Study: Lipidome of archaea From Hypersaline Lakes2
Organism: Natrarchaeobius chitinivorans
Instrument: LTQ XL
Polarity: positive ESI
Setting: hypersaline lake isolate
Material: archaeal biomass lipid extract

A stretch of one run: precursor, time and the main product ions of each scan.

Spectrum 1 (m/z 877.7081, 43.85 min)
weak: [339.3427 / 453.5410 / 197.1100 / 435.3340 / 267.3075 / 523.4537]
medium: [357.3372 / 211.1862 / 859.9004 / 527.5330 / 427.4717 / 597.4222 / 579.5609 / 509.4532 / 804.7833 / 443.4626 / 724.8478 / 407.3788 / 358.3826]
strong: [723.6560 / 803.6805 / 373.4221]

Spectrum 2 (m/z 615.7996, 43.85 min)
weak: [608.2663 / 377.9811 / 273.8243 / 585.1210 / 356.1480 / 482.1122 / 406.2974 / 598.7544 / 385.1887 / 400.0426 / 317.9191 / 422.1049 / 251.7682 / 295.7915 / 562.8124 / 563.7607 / 177.1775 / 221.2616 / 341.3964]
medium: [606.1857 / 481.1133]
strong: [607.2271]

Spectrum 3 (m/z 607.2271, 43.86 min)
weak: [317.7810 / 133.1474]
medium: [481.5757 / 251.8397 / 273.8301 / 355.8608 / 221.2591 / 472.2375 / 377.8446 / 385.2911 / 585.1757 / 265.0900 / 563.0951 / 341.2220 / 354.9989 / 295.7908 / 177.2081 / 591.3458 / 473.0728 / 562.0614 / 353.1774]
strong: [480.8551]

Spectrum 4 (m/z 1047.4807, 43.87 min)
medium: [703.5637 / 993.8508 / 553.3486 / 1005.0615 / 967.9766 / 1045.7913 / 384.4210 / 1003.0933 / 701.5499 / 1029.1531 / 406.4374 / 773.5342 / 896.7737 / 1024.3463 / 537.5735 / 1009.4273]
strong: [966.4173 / 1001.6394 / 958.5285 / 1002.3151 / 1040.8318 / 1013.8814]

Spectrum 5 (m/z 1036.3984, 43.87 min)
weak: [309.1325 / 877.7571 / 967.8063 / 1033.6899 / 997.6161 / 858.6774 / 628.4612 / 968.7033]
medium: [983.2841 / 880.7795 / 1016.7621 / 941.0203 / 878.7791 / 1017.9831 / 1018.7444 / 515.3665 / 942.8045]
strong: [1015.7117 / 879.8530 / 947.3113 / 982.6060 / 941.8010]

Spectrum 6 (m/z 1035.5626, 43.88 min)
weak: [1016.7576 / 880.7831 / 309.1042 / 942.8799 / 291.2378 / 996.5889 / 967.8145 / 997.7435 / 881.7337 / 1017.8552 / 968.8539 / 1032.8933 / 860.8063 / 292.2149]
medium: [879.7676 / 1015.7418 / 941.6978]
strong: [878.7828 / 1014.7415 / 940.5989]

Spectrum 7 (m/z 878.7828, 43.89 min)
medium: [211.1623 / 527.5468 / 374.4608 / 598.5783 / 860.8386 / 358.4067 / 725.7601 / 803.7411 / 580.4877 / 723.6284 / 597.4767 / 579.5056 / 528.5743 / 805.6314 / 427.5127 / 356.1498 / 357.2577 / 505.4545 / 509.5351]
strong: [724.5336 / 804.6905 / 373.4285]

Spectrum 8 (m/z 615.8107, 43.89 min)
weak: [563.0529 / 585.3369 / 273.8777 / 295.7398 / 356.0063 / 598.5856 / 406.4408 / 251.8492 / 579.6777 / 472.5504 / 133.1196 / 399.7381 / 221.2596 / 177.1288 / 385.4275 / 597.6403 / 421.8196 / 341.3850]
medium: [607.7465 / 480.8600]
strong: [607.0093 / 606.1968]

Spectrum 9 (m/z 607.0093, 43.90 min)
weak: [563.1776 / 251.7581 / 221.1790 / 133.1604 / 177.1061 / 585.1328 / 584.2070 / 562.1362 / 591.4189 / 199.2040 / 243.1976 / 309.2754 / 353.2688 / 377.0591 / 341.3433 / 420.9407]
medium: [472.4420 / 229.8013 / 481.9289 / 355.7907 / 377.8860]
strong: [481.0014]

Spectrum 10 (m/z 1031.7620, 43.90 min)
weak: [291.1596 / 309.2195 / 940.8613 / 1011.7825 / 875.7438 / 995.6013 / 937.8112 / 753.5479 / 681.5790 / 984.5573 / 803.8516 / 859.7108 / 733.5251 / 597.5563]
medium: [751.5093 / 1014.7989 / 878.9202 / 752.4883]
strong: [877.8260 / 1013.6994 / 939.7383]

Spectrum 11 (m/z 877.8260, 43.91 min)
weak: [857.7806 / 802.0259 / 183.1470 / 407.6749 / 225.1328 / 388.7884 / 438.6517]
medium: [597.6630 / 579.5217 / 724.7642 / 859.8213 / 505.3768 / 804.5486 / 277.8540 / 443.2623 / 337.2453]
strong: [723.6348 / 803.7241 / 527.6606 / 373.4115 / 357.3228 / 211.1496]

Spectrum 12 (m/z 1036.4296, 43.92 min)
weak: [515.4879 / 940.8281 / 967.7998 / 274.2535 / 997.7554 / 877.9974 / 881.8271 / 628.6058 / 291.1859 / 1017.7689 / 858.6259]
medium: [941.8117 / 1018.5825 / 1016.8494 / 879.1968 / 880.8169 / 942.8063]
strong: [982.9636 / 1015.8170 / 879.8859 / 947.7632 / 947.1230]

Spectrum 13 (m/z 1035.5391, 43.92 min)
weak: [939.8953 / 1016.8204 / 309.0900 / 942.8940 / 291.0750 / 967.7957 / 1017.8384 / 996.7305 / 982.7278 / 947.1900 / 310.2061 / 860.5927 / 1032.7935 / 1033.6449]
medium: [1015.8182 / 879.7895 / 941.8498 / 877.9451 / 880.9057]
strong: [878.7247 / 1014.7908 / 940.8284]

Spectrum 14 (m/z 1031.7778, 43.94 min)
weak: [940.8061 / 309.0867 / 291.1236 / 875.8554 / 1011.8033 / 995.6267 / 937.7374 / 753.6960 / 949.2678 / 681.4594 / 803.6254 / 733.6645 / 859.7630 / 996.5084 / 1029.8467]
medium: [751.5080 / 878.8786 / 1014.8951 / 752.6064]
strong: [877.7366 / 1013.7852 / 939.7757]

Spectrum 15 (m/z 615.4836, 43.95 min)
weak: [377.9425 / 563.3146 / 273.8727 / 608.2296 / 251.8063 / 399.9448 / 585.1110 / 481.9626 / 472.2426 / 579.5624 / 355.8223 / 317.8955 / 406.3694 / 341.3594 / 177.1577 / 221.2390 / 597.7939 / 597.0129 / 598.5057]
medium: [481.0418]
strong: [607.1844 / 606.1589]

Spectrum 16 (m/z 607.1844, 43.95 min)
weak: [341.3002]
medium: [251.7240 / 472.4321 / 563.1295 / 229.8065 / 585.1978 / 377.9601 / 354.9013 / 591.4254 / 177.1467 / 398.8264 / 333.7643 / 355.9130 / 584.0889 / 562.1083 / 353.2988 / 295.6803 / 243.1475 / 199.1763 / 421.7060]
strong: [480.8702 / 481.5178]

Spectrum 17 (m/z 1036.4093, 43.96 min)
weak: [942.8281 / 515.3855 / 1018.6836 / 940.8303 / 1033.7991 / 968.8459 / 982.3323 / 948.4119 / 345.2641 / 858.5742 / 309.1733 / 877.9116]
medium: [941.7758 / 1016.8532 / 1018.0481 / 880.7527 / 967.8608 / 878.8498]
strong: [983.1376 / 947.3596 / 1015.8015 / 879.7936]

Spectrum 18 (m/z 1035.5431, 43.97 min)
weak: [1016.7888 / 880.9223 / 309.1701 / 877.7507 / 291.2244 / 942.7710 / 982.7416 / 1018.0165 / 967.7534 / 860.8792 / 947.3674 / 1033.9583 / 1032.8613 / 968.6958 / 1003.4907 / 997.7977]
medium: [879.8394 / 1015.8096 / 941.7258]
strong: [878.8207 / 1014.7558 / 940.6938]

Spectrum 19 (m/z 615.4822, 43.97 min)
weak: [399.9474 / 356.0342 / 378.1144 / 472.5716 / 608.2712 / 295.7991 / 406.3674 / 229.9009 / 273.7002 / 482.0443 / 177.1483 / 385.4069 / 221.1696 / 598.6317 / 377.1843 / 341.3663 / 584.8294 / 265.2320 / 339.4203]
medium: [481.1028]
strong: [606.1445 / 607.1101]

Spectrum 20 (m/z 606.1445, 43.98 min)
weak: [353.2361 / 265.2621 / 332.9036 / 309.2961]
medium: [481.5043 / 472.5681 / 251.7212 / 229.8643 / 562.1555 / 376.9428 / 221.2493 / 177.1165 / 273.7596 / 133.1569 / 354.9975 / 355.8140 / 385.2581 / 584.0772 / 378.0039 / 585.0343 / 339.2150]
strong: [480.8387]

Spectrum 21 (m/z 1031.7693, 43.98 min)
weak: [875.7910 / 291.1652 / 1011.7938 / 937.6880 / 753.5617 / 995.5104 / 681.4383 / 1012.6924 / 406.4741 / 1030.1449 / 597.5714 / 859.6503 / 803.6844]
medium: [751.5059 / 878.8606 / 1014.8392 / 752.5217 / 940.8093 / 309.1188]
strong: [877.7512 / 1013.7981 / 939.6437]

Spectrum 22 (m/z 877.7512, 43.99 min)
weak: [354.9651 / 509.3989 / 528.3723 / 491.4584 / 804.8441 / 524.2927 / 598.6312 / 197.1006]
medium: [527.3220 / 357.2491 / 579.6159 / 373.3840 / 211.0761 / 724.6057 / 597.4406 / 505.5376 / 339.3758 / 859.6513 / 435.2404 / 407.4647]
strong: [723.5445 / 803.7222]

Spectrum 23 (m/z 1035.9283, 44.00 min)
weak: [942.7999 / 968.7192 / 877.9963 / 309.1534 / 997.8389 / 1033.8561 / 1006.1183 / 515.4702 / 1018.7731 / 291.1568]
medium: [947.4348 / 982.6345 / 983.2714 / 1016.7029 / 967.7606 / 1017.9542 / 880.8438 / 941.1006 / 878.8576]
strong: [879.8906 / 1015.6872 / 941.7206]

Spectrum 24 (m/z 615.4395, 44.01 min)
weak: [273.8080 / 378.0069 / 406.4844 / 472.2248 / 251.7919 / 563.2013 / 598.3303 / 399.9799 / 585.2569 / 295.9059 / 597.4091 / 317.8550 / 221.2380 / 177.1498 / 133.1162 / 341.3677 / 377.0391 / 584.2272]
medium: [607.0428 / 480.8818 / 607.7796]
strong: [606.2035]

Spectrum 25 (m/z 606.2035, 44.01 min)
weak: [355.9357 / 133.1043 / 376.7777 / 354.7279 / 383.4320 / 584.1436 / 591.4366 / 377.6608 / 339.3471 / 265.1855 / 473.0960 / 585.1177 / 353.3136 / 199.1015 / 398.6530 / 317.9104]
medium: [472.2338 / 221.2287 / 273.7664 / 251.7313 / 562.5714]
strong: [481.0456]

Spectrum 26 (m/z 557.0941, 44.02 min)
weak: [329.3049 / 305.7375 / 371.8452 / 207.7833 / 548.4574 / 199.1502 / 353.0912 / 265.2256 / 513.5736]
medium: [450.4511 / 327.7525 / 273.7232 / 535.2737 / 512.8478 / 349.8510 / 243.2600 / 229.7422 / 177.1969 / 133.1726 / 221.2389 / 285.3536]
strong: [459.0037]

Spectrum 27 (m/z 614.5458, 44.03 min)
weak: [273.8643 / 377.0325 / 472.3823 / 377.9814 / 585.1791 / 221.2543 / 406.2283 / 563.2762 / 481.9394 / 398.8719 / 598.4705 / 356.0685 / 562.2357 / 177.1423 / 265.1673 / 597.5512 / 317.7352 / 584.1407]
medium: [607.1033 / 251.7769]
strong: [606.1426 / 481.0007]

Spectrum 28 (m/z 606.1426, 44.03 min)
weak: [383.4044 / 243.1665 / 564.5419 / 133.1328 / 427.4997 / 398.7573 / 584.9309 / 397.8699 / 199.2434 / 399.6629 / 550.5594]
medium: [481.4915 / 472.3253 / 221.2401 / 376.8245 / 177.1209 / 561.8633 / 583.9750 / 273.7228 / 355.1248 / 295.8392]
strong: [480.8192]

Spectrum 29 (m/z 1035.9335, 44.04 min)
weak: [968.7366 / 1019.8901 / 997.5776 / 948.3775 / 881.4991 / 291.1945 / 877.6926 / 1018.9944 / 988.5984]
medium: [982.5359 / 1016.7773 / 983.1984 / 880.7124 / 942.7607 / 1017.9106 / 878.7851 / 967.7453 / 1033.5637]
strong: [1015.7238 / 879.8498 / 947.2988 / 941.6565]

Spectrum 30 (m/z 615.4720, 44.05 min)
weak: [377.9930 / 251.8423 / 273.8695 / 406.2616 / 482.0601 / 472.1502 / 562.8320 / 608.3434 / 221.1749 / 133.1766 / 597.3807 / 598.2978 / 317.7678 / 585.2502 / 377.0107 / 399.9833 / 579.5754 / 356.1652 / 398.8984]
medium: [607.1658 / 481.1322]
strong: [606.2100]

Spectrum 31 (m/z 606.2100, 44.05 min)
weak: [355.0759 / 273.8807 / 177.2105 / 398.6889 / 295.8021 / 207.8983 / 199.1418 / 376.6520 / 339.2423 / 295.1768 / 243.2263 / 133.1031 / 591.3651 / 377.7717 / 333.8337 / 564.4930 / 585.1168]
medium: [472.5019 / 584.2152 / 221.1040 / 562.2404]
strong: [481.0788]

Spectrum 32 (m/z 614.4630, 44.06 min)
weak: [229.9626 / 562.1728 / 472.1700 / 221.2455 / 584.7644 / 406.4087 / 177.0901 / 420.9379 / 398.7506 / 377.9437 / 355.0119 / 482.0111 / 265.3023 / 356.0048]
medium: [273.7546 / 251.8180 / 295.7798 / 597.6171 / 376.9844]
strong: [605.9598 / 481.0771 / 606.8085]

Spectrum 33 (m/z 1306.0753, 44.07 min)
weak: [1071.4132 / 1050.2209 / 1181.8140 / 1060.6130 / 1274.7507]
medium: [1092.8528 / 1231.5941 / 1293.9200 / 1100.7366 / 1170.7810 / 1070.7990 / 1283.1082 / 1199.9229 / 1178.9508 / 1179.8042 / 1078.1394 / 1180.8513 / 1094.8203]
strong: [1292.8907 / 1093.8237 / 1091.7629 / 1169.8865]

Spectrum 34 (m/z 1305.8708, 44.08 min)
weak: [1180.6536 / 1078.1672 / 1224.0321 / 1231.4740 / 1227.4668 / 1294.2291 / 909.1631 / 1029.6421]
medium: [1091.8191 / 1179.8761 / 1100.9242 / 1092.8400 / 1286.1144 / 1232.0742 / 1182.1062 / 1282.9647 / 1170.8486 / 1288.1063 / 1266.4574]
strong: [1093.9067 / 1292.9177 / 1169.8069]

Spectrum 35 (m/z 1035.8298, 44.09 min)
weak: [309.1254 / 968.6714 / 628.4892 / 315.0614 / 515.3180 / 939.9183]
medium: [1017.9006 / 1016.7542 / 878.7876 / 880.9163 / 967.7234 / 1015.1190 / 877.8276 / 1018.6172 / 1033.8083 / 942.7722 / 998.1086]
strong: [879.8436 / 1015.7613 / 941.6165 / 982.7953 / 947.2689]

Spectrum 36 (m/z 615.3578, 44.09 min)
weak: [273.7444 / 482.0580 / 295.8450 / 378.0603 / 229.9100 / 584.8093 / 221.2244 / 562.1652 / 597.6747 / 376.9943 / 354.9328 / 563.2752 / 579.6355 / 177.1654 / 472.2243 / 420.8524 / 598.5866 / 383.4496 / 596.8911]
medium: [481.0448 / 607.2349]
strong: [606.1879]

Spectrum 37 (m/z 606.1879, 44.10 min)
weak: [562.2536 / 295.7548 / 398.8511 / 376.7044 / 339.3798 / 583.9827 / 309.2365 / 199.2187 / 397.3233 / 482.0538 / 591.5467 / 356.0880 / 420.8245 / 317.7097 / 562.9988]
medium: [472.5274 / 229.7630 / 273.7336 / 221.1261 / 177.2213 / 354.9028]
strong: [481.0538]

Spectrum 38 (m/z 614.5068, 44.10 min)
weak: [273.8173 / 597.6483 / 562.1892 / 398.9202 / 584.2220 / 420.9719 / 221.1353 / 383.3786 / 472.6601 / 482.0099 / 563.1683 / 585.0625 / 376.8235 / 406.2066 / 265.3073 / 355.0591 / 355.9585 / 598.5260 / 399.8262]
medium: [607.1443]
strong: [606.1367 / 481.1114]

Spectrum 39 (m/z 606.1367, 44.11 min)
weak: [562.2366 / 376.9129 / 354.9680 / 583.9702 / 243.2057 / 265.3142 / 317.6685 / 353.1841 / 584.6724 / 398.7350 / 443.0793 / 355.9695 / 309.2925 / 383.3125 / 540.0544 / 274.3348 / 564.3419 / 520.4700]
medium: [221.1182 / 251.7673 / 472.5680]
strong: [481.0221]

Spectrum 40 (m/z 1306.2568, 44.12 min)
weak: [1180.6959 / 803.6387 / 1200.6165 / 1101.7920]
medium: [1231.6660 / 1091.8403 / 1100.9301 / 1092.8245 / 1288.5543 / 1283.4630 / 1199.7532 / 1182.3104 / 1070.7578 / 1095.1211 / 1284.1320 / 1179.8975 / 1286.4569]
strong: [1292.9058 / 1169.7810 / 1170.7778 / 1293.8745 / 1093.8413]

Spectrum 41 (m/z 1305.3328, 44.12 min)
weak: [827.7294 / 1244.5237 / 540.0809]
medium: [1092.8270 / 1091.3273 / 1303.8219 / 1284.8959 / 1229.7546 / 1285.7616 / 1303.0084 / 1133.5693 / 1182.3953 / 877.7250 / 1166.8925 / 1071.8865 / 1276.5575 / 922.1600 / 1279.3475 / 1234.8206]
strong: [1091.9861 / 1093.7849 / 1278.1477]

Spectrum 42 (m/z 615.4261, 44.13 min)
weak: [273.8192 / 482.0736 / 584.2576 / 562.2697 / 295.8372 / 376.9817 / 421.0415 / 383.3353 / 177.1359 / 377.7386 / 398.7381 / 229.7544 / 355.7195 / 579.5963 / 608.2947 / 221.1350 / 597.6583 / 354.7329 / 472.4378]
medium: [607.1541 / 481.0909]
strong: [606.1384]

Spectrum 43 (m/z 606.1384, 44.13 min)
weak: [354.7512 / 133.1632 / 398.7997 / 199.2080 / 383.3158 / 339.2907 / 355.6912 / 265.2516 / 353.2657 / 458.8215 / 309.2355]
medium: [472.4973 / 481.5352 / 251.7550 / 221.2553 / 229.7628 / 584.1317 / 376.8404 / 562.0253 / 177.1165 / 295.6825]
strong: [480.8153]

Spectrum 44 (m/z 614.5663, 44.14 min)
weak: [273.9204 / 251.7970 / 377.0021 / 398.9604 / 221.2601 / 584.1633 / 562.7618 / 482.0346 / 472.0559 / 339.3695 / 598.2580 / 383.3925 / 317.8648 / 177.1566 / 561.9290 / 585.2029 / 354.6982 / 265.2659 / 597.5539]
medium: [481.1105 / 607.1344]
strong: [606.1829]

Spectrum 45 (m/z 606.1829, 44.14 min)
weak: [177.1172 / 251.8862 / 207.8158 / 265.1195 / 399.1059 / 591.5165 / 458.9141 / 383.3733 / 199.2010 / 317.9317 / 472.0510 / 428.0838]
medium: [472.6964 / 481.4505 / 221.2086 / 584.2371 / 562.0374 / 354.7953 / 273.7058 / 376.7676 / 133.1328]
strong: [480.8186]

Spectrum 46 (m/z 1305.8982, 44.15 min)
medium: [1170.8429 / 1100.8010 / 1285.8031 / 1092.6785 / 1293.8496 / 1237.5198 / 1182.3721 / 1200.7061 / 1101.8965 / 987.7617 / 1210.1069 / 1109.0562 / 1297.7866 / 1264.7373 / 1061.4265 / 1303.8685 / 1186.4504]
strong: [1093.7821 / 1292.7853 / 1091.8173 / 1231.7555 / 1169.7527]

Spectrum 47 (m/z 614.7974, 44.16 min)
weak: [251.7881 / 273.8199 / 562.1851 / 584.2321 / 354.9244 / 481.9944 / 377.0171 / 472.1564 / 597.6868 / 339.3912 / 421.0168 / 221.1068 / 398.7496 / 383.3661 / 317.7495 / 406.4497 / 133.1373 / 177.1481 / 585.2933]
medium: [481.0963 / 607.1789]
strong: [606.1864]

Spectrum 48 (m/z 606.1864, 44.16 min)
weak: [199.2223 / 295.6939 / 133.1281 / 207.8660 / 265.2464 / 383.3533 / 473.0464 / 398.9465 / 562.6928 / 458.9793 / 564.5646 / 591.7189]
medium: [273.8440 / 221.2310 / 584.1050 / 472.2584 / 376.8016 / 251.7268 / 561.9911 / 177.1504 / 354.7829]
strong: [481.0378]

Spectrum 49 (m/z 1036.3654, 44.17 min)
weak: [274.3303 / 309.1178 / 989.4096]
medium: [941.8528 / 967.6592 / 1016.8706 / 1017.7671 / 1018.7177 / 948.2901 / 878.6530 / 880.8138 / 1033.8225 / 515.5180 / 968.6776 / 940.8118 / 942.8232 / 628.5457]
strong: [947.3943 / 1015.8607 / 879.7845 / 983.3161 / 982.5945]

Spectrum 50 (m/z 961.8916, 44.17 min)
weak: [309.1608 / 291.0738 / 925.6677 / 941.9099 / 789.4551 / 653.6837 / 926.8252]
medium: [944.7763 / 808.7299 / 870.7676]
strong: [807.7464 / 943.6541 / 869.6760]

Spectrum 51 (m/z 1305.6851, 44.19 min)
medium: [1292.7478 / 1281.4717 / 1169.6898 / 1199.3101 / 1089.6685 / 1294.0790 / 1092.9207 / 1231.8818 / 1284.8800 / 1260.6992 / 1286.6843 / 1283.8268 / 732.5955 / 1179.6282 / 1285.6699 / 1100.8206 / 1304.0609 / 1150.8856 / 1170.7051 / 1070.6287]
strong: [1091.8191 / 1093.8882]

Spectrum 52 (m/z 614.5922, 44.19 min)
weak: [251.8570 / 377.0171 / 273.9038 / 584.2213 / 354.9926 / 472.4987 / 399.0014 / 597.2140 / 339.3804 / 562.6976 / 221.2293 / 383.4564 / 598.2254 / 561.9213 / 317.7801 / 133.1260 / 421.5152 / 265.1351]
medium: [606.6926 / 480.8328 / 481.5523]
strong: [606.0162]

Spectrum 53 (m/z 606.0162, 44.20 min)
weak: [481.9869 / 591.3839 / 353.2004 / 459.0949 / 243.2243 / 398.7454 / 332.9568 / 552.8956 / 283.3300 / 265.2440 / 473.0517]
medium: [273.7130 / 376.9702 / 472.3812 / 221.2508 / 251.7143 / 584.0155 / 207.7801 / 177.1947 / 354.9187 / 562.0756]
strong: [481.0677]

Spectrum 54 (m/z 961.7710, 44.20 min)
weak: [870.6895 / 291.0888 / 309.0969 / 925.6723 / 789.7930 / 941.6349 / 733.6111 / 653.6225]
medium: [944.7164 / 808.7451]
strong: [807.7005 / 943.6708 / 869.6506]

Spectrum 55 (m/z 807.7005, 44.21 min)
weak: [635.3380 / 654.5513 / 197.1265 / 183.0587 / 355.1200 / 636.5987 / 358.4183 / 790.8393 / 172.9735 / 454.1873]
medium: [211.1954 / 789.6524 / 339.4197 / 509.4506 / 435.3436 / 734.6672 / 453.3165]
strong: [653.5060 / 527.4091 / 373.2572 / 733.5184 / 357.3560]

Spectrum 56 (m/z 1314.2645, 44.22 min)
weak: [565.6654 / 1303.0098]
medium: [1100.8838 / 1099.8983 / 1263.0698 / 1102.9343 / 1277.7726 / 1099.1881 / 989.4526 / 1149.6929 / 1193.4222 / 1296.7711 / 983.6989 / 1282.4624 / 1267.6976 / 912.6451 / 1101.8170 / 1293.9615 / 1250.9332 / 1051.8562]
strong: [1288.8379 / 1311.8262]

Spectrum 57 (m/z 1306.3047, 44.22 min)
weak: [987.6582 / 1282.9435 / 1283.9178 / 1108.7961 / 732.5650 / 1265.0094 / 1071.7676 / 874.7112]
medium: [1293.9664 / 1100.9204 / 1170.6951 / 1179.8340 / 1091.8372 / 1199.7838 / 1070.8854 / 1101.9519 / 1182.1667 / 1093.7927 / 1180.9148]
strong: [1292.9292 / 1169.7446 / 1231.6490]

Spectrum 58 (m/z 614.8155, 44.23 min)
weak: [377.0289 / 482.0098 / 273.6947 / 251.8260 / 562.2015 / 584.2144 / 398.9997 / 597.2722 / 383.4153 / 317.7693 / 472.3058 / 598.2663 / 177.1807 / 221.2018 / 133.1483 / 420.8321 / 354.7071 / 607.6888 / 442.9063]
medium: [481.0751]
strong: [606.0040 / 606.6727]

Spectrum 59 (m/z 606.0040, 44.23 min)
weak: [265.2192 / 376.8756 / 584.1281 / 398.7690 / 207.8931 / 243.2952 / 353.3532 / 473.0075 / 420.9061 / 591.4383 / 133.0718 / 383.1125 / 562.7812 / 550.8235 / 540.3333]
medium: [472.3283 / 251.8108 / 355.0123 / 221.2002 / 273.8279 / 561.9744]
strong: [480.9586]

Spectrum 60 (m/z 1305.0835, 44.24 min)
medium: [1090.8851 / 1185.6724 / 1285.0139 / 1170.8174 / 1198.2875 / 1286.8944 / 1293.1495 / 1259.1206 / 1171.9397 / 1225.5781 / 1197.1824 / 1115.6823 / 1267.7260 / 1251.0566 / 1302.9005 / 1261.2262 / 1236.2806 / 1124.8193]
strong: [1091.9783 / 1093.7905 / 1092.7853 / 1277.0948]

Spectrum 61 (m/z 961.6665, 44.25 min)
weak: [309.1432 / 291.1236 / 925.6368 / 808.6563 / 944.7401 / 870.7441 / 789.6296 / 733.6748 / 941.7495 / 653.6649]
strong: [807.6613 / 943.7009 / 869.6473]

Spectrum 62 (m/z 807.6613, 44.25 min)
weak: [435.3890 / 197.1818 / 453.4162 / 229.2275 / 355.4142 / 173.1349 / 635.6365 / 654.3041 / 183.0562 / 301.2416 / 528.4833 / 169.2029 / 510.6152 / 491.3140 / 283.3170]
medium: [211.0964 / 789.7076 / 509.5392]
strong: [653.4959 / 373.4468 / 527.5511 / 733.5584]

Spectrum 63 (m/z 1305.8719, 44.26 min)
weak: [1283.6936 / 1101.9124 / 1108.8060]
medium: [1092.8779 / 1231.7502 / 1100.8342 / 1093.9097 / 1070.6924 / 1294.0875 / 1199.8701 / 1181.8755 / 1179.7668 / 1282.8696 / 1170.8267 / 732.6133 / 874.8417 / 1288.1642 / 987.8326 / 1268.3397]
strong: [1169.7581 / 1292.9124 / 1091.8138]
